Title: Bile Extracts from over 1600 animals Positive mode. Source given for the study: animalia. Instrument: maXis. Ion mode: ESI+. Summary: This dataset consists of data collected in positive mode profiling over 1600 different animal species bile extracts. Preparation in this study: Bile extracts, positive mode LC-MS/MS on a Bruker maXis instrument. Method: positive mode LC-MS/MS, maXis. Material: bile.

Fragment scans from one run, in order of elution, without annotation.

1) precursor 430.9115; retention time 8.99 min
mz,intensity
158.934,15
158.964,100
226.949,29
429.326,5

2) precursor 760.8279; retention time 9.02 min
mz,intensity
158.957,22
159.965,7
184.072,45
200.952,17
206.880,6
216.923,59
218.922,16
226.951,100
227.947,8
270.979,8
294.940,9
352.886,19
354.884,9
420.882,13

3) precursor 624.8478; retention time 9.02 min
mz,intensity
158.966,5
216.918,11
226.950,10
393.976,6
475.993,6
477.990,5
540.007,20
558.007,6
622.030,100
623.028,22

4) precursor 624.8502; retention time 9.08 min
mz,intensity
158.964,9
200.952,6
216.915,11
226.953,14
393.970,5
415.968,5
477.987,7
540.013,15
541.002,5
558.012,6
622.031,100
622.983,5
623.031,18

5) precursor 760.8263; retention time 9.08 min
mz,intensity
158.939,11
158.963,10
184.070,29
200.945,12
216.921,43
218.924,21
226.954,100
284.910,7
294.941,15
336.930,9
352.779,9
352.884,14
362.929,9
420.890,10

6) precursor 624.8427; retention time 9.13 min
mz,intensity
158.963,9
200.953,5
216.923,16
226.948,16
393.971,4
413.976,8
475.987,7
477.993,9
540.004,16
541.003,5
558.023,4
622.028,100
623.031,18

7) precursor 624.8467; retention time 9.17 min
mz,intensity
158.962,8
200.953,9
216.924,17
218.920,4
226.917,6
226.951,21
294.938,7
393.958,6
413.975,6
477.996,9
539.999,18
558.020,8
622.033,100
623.034,23

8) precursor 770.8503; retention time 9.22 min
mz,intensity
158.965,21
184.075,7
200.949,14
216.923,7
226.951,100
227.961,6
232.913,5
243.950,5
294.930,6
362.866,8
362.914,8
363.931,6
430.904,12
458.843,5

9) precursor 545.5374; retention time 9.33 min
mz,intensity
134.997,13
158.959,12
184.884,5
200.959,4
202.985,3
216.920,28
218.898,3
226.949,3
310.256,4
543.097,9
545.541,100

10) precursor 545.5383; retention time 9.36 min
mz,intensity
135.003,9
158.969,5
184.890,4
200.953,6
216.923,13
221.084,3
226.946,13
270.975,6
335.313,5
502.540,3
543.094,3
545.544,100

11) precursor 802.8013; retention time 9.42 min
mz,intensity
158.960,30
184.071,32
185.076,9
190.922,14
200.952,46
216.915,8
226.891,9
226.947,100
227.951,13
270.978,11
294.933,16
336.929,23
394.890,12
430.909,16

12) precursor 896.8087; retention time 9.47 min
mz,intensity
200.951,12
216.924,29
218.922,9
226.954,100
270.973,11
294.932,16
352.897,34
354.887,11
362.917,11
420.884,15
422.868,10
430.906,9
556.882,12
569.379,12
